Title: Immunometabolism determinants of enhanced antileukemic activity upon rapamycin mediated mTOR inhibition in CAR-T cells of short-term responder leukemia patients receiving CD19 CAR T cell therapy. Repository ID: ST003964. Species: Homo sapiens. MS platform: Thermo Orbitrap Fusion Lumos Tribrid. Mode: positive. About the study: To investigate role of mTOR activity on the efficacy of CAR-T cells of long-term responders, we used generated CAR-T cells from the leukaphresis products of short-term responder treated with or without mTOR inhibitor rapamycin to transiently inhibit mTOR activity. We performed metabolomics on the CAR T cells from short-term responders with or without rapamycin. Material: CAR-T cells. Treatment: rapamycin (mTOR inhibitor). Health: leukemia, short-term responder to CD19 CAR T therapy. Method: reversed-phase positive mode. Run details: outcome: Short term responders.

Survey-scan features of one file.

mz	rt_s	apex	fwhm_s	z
647.4221	963	6.3e5	11	-
528.4987	963	5.9e5	14	-
165.1275	963	5.5e5	6	-
341.3048	963	5.5e5	2	-
158.1539	963	5.2e5	5	-
478.2651	963	4.8e5	6	-
611.1850	964	1.6e6	12	1
300.1809	964	1.4e6	72	-
510.4883	964	9.3e5	24	-
464.2490	964	5.7e5	17	-
271.1905	964	5.3e5	5	-
111.0440	964	5.0e5	7	-
460.2545	964	4.7e5	3	-
303.1999	964	4.6e5	3	-
346.1859	964	8.7e5	86	-
598.5049	964	6.4e5	6	-
414.2487	964	4.3e5	2	-
344.2431	965	9.6e5	70	-
822.5636	965	6.7e5	8	-
1001.2840	965	5.5e5	10	-
400.2330	965	4.9e5	4	-
374.2537	966	1.7e6	57	-
358.2225	966	1.4e6	53	-
138.0994	966	5.4e5	5	-
304.1758	966	1.6e6	102	-
316.1756	966	1.1e6	26	-
471.1053	966	9.2e5	4	-
248.1701	966	7.9e5	16	-
427.2697	966	5.7e5	4	-
191.1068	966	5.3e5	7	-
449.3990	966	5.1e5	4	-
479.3023	966	4.0e5	4	-
421.3681	967	1.6e6	14	-
409.1838	967	1.5e6	6	-
123.9643	967	1.2e6	10	-
262.1650	967	1.0e6	102	-
542.4783	967	8.7e5	24	-
109.0648	967	8.2e5	112	-
283.1905	967	6.7e5	15	-
377.2360	967	6.5e5	9	-
483.2955	967	6.0e5	5	-
482.4050	967	6.0e5	12	-
388.2695	967	1.1e6	55	-
133.1011	967	9.6e5	147	-
514.4467	967	8.7e5	15	-
328.2119	967	8.5e5	66	-
342.2274	967	5.0e5	4	-
452.3950	967	5.0e5	9	-
438.3794	967	4.8e5	13	-
141.0910	968	1.7e6	147	-
161.1325	968	7.0e5	10	-
346.2589	968	4.9e5	6	-
207.1380	969	8.3e5	105	-
474.3064	969	8.3e5	33	-
301.1647	969	7.7e5	95	-
703.2146	969	7.5e5	6	-
524.4682	969	7.0e5	9	-
518.3341	969	7.0e5	18	-
407.2447	969	5.9e5	4	-
308.2071	969	4.8e5	5	-
649.4013	969	4.8e5	7	-
122.1003	969	1.7e6	29	-
332.1704	969	1.2e6	51	-
508.3116	969	6.0e5	8	-
284.1857	969	5.6e5	10	-
457.2047	969	5.5e5	7	-
488.2860	969	4.4e5	4	-
445.3658	970	8.0e5	11	-
1150.3174	970	6.5e5	9	-
455.2641	970	6.4e5	8	-
733.5205	970	6.4e5	4	-
299.1855	970	5.8e5	10	-
812.6176	970	5.7e5	6	-
319.1946	971	7.1e5	25	-
149.1325	971	5.8e5	18	-
533.2569	971	5.4e5	4	-
555.1767	971	5.3e5	4	-
203.2199	971	5.1e5	10	-
711.5052	971	1.3e6	5	2
437.4355	971	1.2e6	15	-
213.1485	971	8.2e5	47	-
279.1585	971	7.4e5	66	-
372.2744	971	6.7e5	23	-
852.2504	971	6.2e5	8	-
468.2806	971	6.2e5	4	-
552.5357	971	6.1e5	6	-
444.2593	971	6.1e5	16	-
480.3167	971	5.9e5	8	-
265.1797	971	5.2e5	4	-
777.2328	971	5.0e5	11	-
535.2724	971	4.9e5	7	-
436.2907	971	4.9e5	4	-
689.4930	972	1.8e6	5	2
405.3729	972	1.7e6	7	-
122.1013	972	1.2e6	19	-
165.1134	972	9.4e5	41	-
167.0703	972	6.7e5	5	-
235.1695	972	6.5e5	23	-
505.4618	972	6.1e5	6	-
225.1488	972	5.9e5	4	-
